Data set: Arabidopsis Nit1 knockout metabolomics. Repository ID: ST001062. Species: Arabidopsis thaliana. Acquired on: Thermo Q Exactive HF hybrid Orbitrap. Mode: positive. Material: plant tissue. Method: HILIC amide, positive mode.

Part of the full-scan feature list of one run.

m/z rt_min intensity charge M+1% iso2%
280.1032 8.78 1.2e6 - - -
259.2135 8.78 1.1e6 - - -
72.0810 8.79 6.3e6 - - -
204.1479 8.79 2.2e6 - - -
476.3074 8.80 1.5e6 - - -
129.3151 8.81 5.1e6 - - -
132.3998 8.81 1.6e6 - - -
129.8768 8.81 1.3e6 - - -
524.5217 8.82 7.8e6 - - -
97.0762 8.82 7.1e6 - - -
115.0998 8.82 3.0e6 - - -
73.0637 8.82 2.0e6 - - -
577.4695 8.82 1.5e6 - - -
615.2420 8.83 5.5e6 - - -
130.7163 8.83 5.4e6 - - -
131.5446 8.83 4.8e6 - - -
360.1507 8.83 4.2e6 - - -
129.3134 8.83 5.6e6 - - -
132.9831 8.84 5.2e6 - - -
114.1064 8.84 4.1e6 - - -
189.1732 8.84 3.3e6 - - -
171.1494 8.84 2.8e6 - - -
131.1400 8.85 7.1e6 - - -
246.0613 8.85 3.5e6 - - -
173.0213 8.85 2.8e6 - - -
433.2652 8.85 1.4e6 - - -
130.7182 8.86 3.4e6 - - -
114.1074 8.86 2.8e6 - - -
98.9844 8.86 1.5e6 - - -
73.0843 8.86 1.2e6 - - -
131.1417 8.87 4.4e6 - - -
162.0764 8.87 4.4e6 - - -
131.5429 8.87 3.8e6 - - -
297.2282 8.87 2.8e6 - - -
204.1478 8.87 2.5e6 - - -
261.2515 8.87 2.4e6 - - -
248.2085 8.87 1.7e6 - - -
263.0338 8.87 1.6e6 - - -
131.1568 8.87 7.4e6 - - -
394.1287 8.87 1.2e6 - - -
325.2507 8.89 1.3e6 - - -
348.0710 8.89 8.6e6 1 13 -
131.1014 8.89 6.2e6 - - -
180.0869 8.89 3.8e6 - - -
216.0972 8.89 1.2e6 - - -
74.0966 8.91 1.7e6 - - -
199.1889 8.91 1.2e6 - - -
328.2115 8.92 1.7e6 - - -
287.1354 8.92 1.6e6 - - -
336.0966 8.92 1.5e6 - - -
233.1612 8.92 1.3e6 1 18 -
98.0602 8.92 1.3e6 - - -
449.1923 8.92 1.2e6 - - -
301.1147 8.93 3.9e6 - - -
277.1875 8.93 2.7e6 - - -
172.0719 8.93 1.6e6 - - -
183.0867 8.93 1.3e6 - - -
129.0370 8.93 1.2e6 - - -
170.0926 8.94 5.4e6 1 6 -
289.1511 8.94 3.6e6 - - -
244.2024 8.94 3.0e6 - - -
362.1665 8.94 1.1e6 - - -
217.1550 8.94 1.1e6 - - -
337.1246 8.94 6.5e6 1 13 -
161.1399 8.94 4.1e6 1 8 -
206.0121 8.94 1.2e6 - - -
202.1917 8.95 8.6e6 1 11 -
84.0445 8.95 5.8e6 - - -
176.1032 8.95 4.4e6 1 8 -
159.0766 8.95 1.5e6 - - -
198.0892 8.96 5.3e6 - - -
286.1136 8.96 2.8e6 - - -
615.1758 8.96 2.5e6 - - -
77.0211 8.96 1.9e6 - - -
330.0735 8.96 1.6e6 - - -
353.1562 8.96 1.5e6 - - -
131.0535 8.96 1.5e6 - - -
273.1196 8.96 1.3e6 - - -
77.0225 8.96 1.3e6 - - -
346.0475 8.96 1.2e6 - - -
170.0579 8.96 5.9e6 1 6 -
88.0758 8.97 5.1e6 1 8 -
204.1478 8.97 3.3e6 - - -
251.0700 8.97 3.1e6 - - -
156.0422 8.97 2.2e6 - - -
132.0479 8.97 1.6e6 - - -
174.1604 8.98 9.8e6 1 10 -
212.1050 8.98 7.0e6 1 7 -
100.0759 8.98 6.5e6 - - -
231.0979 8.98 3.5e6 1 11 -
491.1579 8.98 3.4e6 1 18 -
194.1543 8.98 1.3e6 - - -
353.1242 8.98 4.6e6 - - -
314.1956 8.98 4.6e6 1 13 -
325.0438 8.98 2.5e6 - - -
386.2167 8.99 1.7e6 - - -
202.1262 8.99 1.2e6 - - -
339.1087 9.00 3.2e6 - - -
184.1175 9.00 2.7e6 - - -
381.1555 9.00 1.8e6 - - -
187.1444 9.00 1.8e6 - - -
245.0902 9.01 1.2e6 - - -
61.0219 9.01 1.1e6 - - -
232.1198 9.02 1.2e6 - - -
184.0603 9.02 5.0e6 - - -
187.0712 9.02 4.0e6 - - -
184.0888 9.02 3.0e6 - - -
427.1593 9.02 1.3e6 - - -
188.1507 9.03 8.7e6 - - -
550.2060 9.04 3.8e6 - - -
206.0553 9.04 2.2e6 - - -
233.1612 9.05 3.9e6 - - -
86.0965 9.05 2.8e6 - - -
222.0294 9.05 2.7e6 - - -
91.7829 9.05 2.7e6 - - -
104.1071 9.05 2.0e6 - - -
91.7848 9.05 1.7e6 - - -
216.0939 9.05 1.4e6 - - -
166.0711 9.05 1.3e6 - - -
206.1523 9.05 6.4e6 2 27 -
492.1959 9.05 3.0e6 1 10 -
141.0006 9.05 2.1e6 - - -
385.2562 9.05 1.7e6 - - -
125.0000 9.06 6.1e6 - - -
98.9842 9.06 3.1e6 - - -
183.3906 9.06 1.8e6 - - -
184.7603 9.06 1.7e6 - - -
244.2024 9.06 1.6e6 - - -
219.1707 9.07 9.1e6 - - -
185.0709 9.07 5.8e6 - - -
91.0582 9.07 3.9e6 - - -
183.3866 9.07 2.3e6 - - -
187.1624 9.07 2.3e6 - - -
184.7645 9.07 2.2e6 - - -
199.1317 9.07 6.0e6 2 24 -
289.1511 9.07 3.8e6 - - -
136.0575 9.07 3.4e6 - - -
119.0532 9.07 2.9e6 - - -
181.0601 9.07 2.4e6 - - -
171.1494 9.07 1.4e6 - - -
323.1090 9.08 2.6e6 - - -
236.6479 9.08 1.2e6 - - -
287.1353 9.08 1.2e6 - - -
219.0978 9.09 3.4e6 - - -
170.0927 9.09 2.1e6 - - -
346.1728 9.09 1.7e6 - - -
70.0289 9.09 1.6e6 - - -
252.1081 9.09 1.5e6 - - -
365.1673 9.09 1.2e6 - - -
242.0775 9.10 2.0e6 - - -
305.1460 9.10 1.8e6 - - -
131.0534 9.10 1.2e6 - - -
98.9843 9.10 7.6e6 - - -
233.6551 9.10 2.8e6 2 29 -
166.0713 9.10 2.1e6 - - -
244.1409 9.10 2.0e6 - - -
168.9899 9.10 1.4e6 - - -
204.0870 9.10 1.1e6 - - -
162.0762 9.11 2.5e6 - - -
180.0869 9.11 2.4e6 - - -
273.1084 9.12 8.6e6 - - -
77.2806 9.12 6.7e6 - - -
77.2820 9.12 4.4e6 - - -
225.0872 9.12 1.5e6 - - -
359.2284 9.12 3.7e6 - - -
260.1975 9.12 2.6e6 - - -
97.0762 9.12 2.5e6 - - -
129.3148 9.12 1.6e6 - - -
132.9820 9.12 1.5e6 - - -
72.0809 9.13 9.2e6 - - -
163.0715 9.13 4.2e6 - - -
60.0559 9.13 3.3e6 - - -
129.3132 9.13 1.2e6 - - -
132.9840 9.13 1.2e6 - - -
66.0684 9.14 5.4e6 - - -
343.2343 9.14 3.4e6 1 13 -
142.0266 9.14 5.4e6 - - -
172.1208 9.14 4.7e6 2 20 -
258.1453 9.14 2.3e6 - - -
226.6472 9.14 1.4e6 - - -
133.0609 9.15 9.4e6 - - -
220.0819 9.15 7.0e6 1 11 -
84.0445 9.15 6.0e6 - - -
128.0707 9.15 4.0e6 1 10 -
238.0923 9.15 3.2e6 - - -
321.1774 9.15 2.9e6 - - -
106.0500 9.15 2.6e6 - - -
276.1193 9.15 2.5e6 - - -
297.1185 9.15 1.4e6 - - -
337.1609 9.15 1.3e6 - - -
130.0864 9.15 9.1e6 - - -
358.2105 9.15 3.3e6 - - -
360.1506 9.15 2.6e6 - - -
176.1414 9.15 2.3e6 - - -
342.1401 9.15 1.7e6 - - -
270.1007 9.15 1.6e6 - - -
252.1080 9.16 7.1e6 - - -
190.1319 9.16 4.0e6 - - -
258.1563 9.16 3.8e6 - - -
144.1133 9.16 1.4e6 - - -
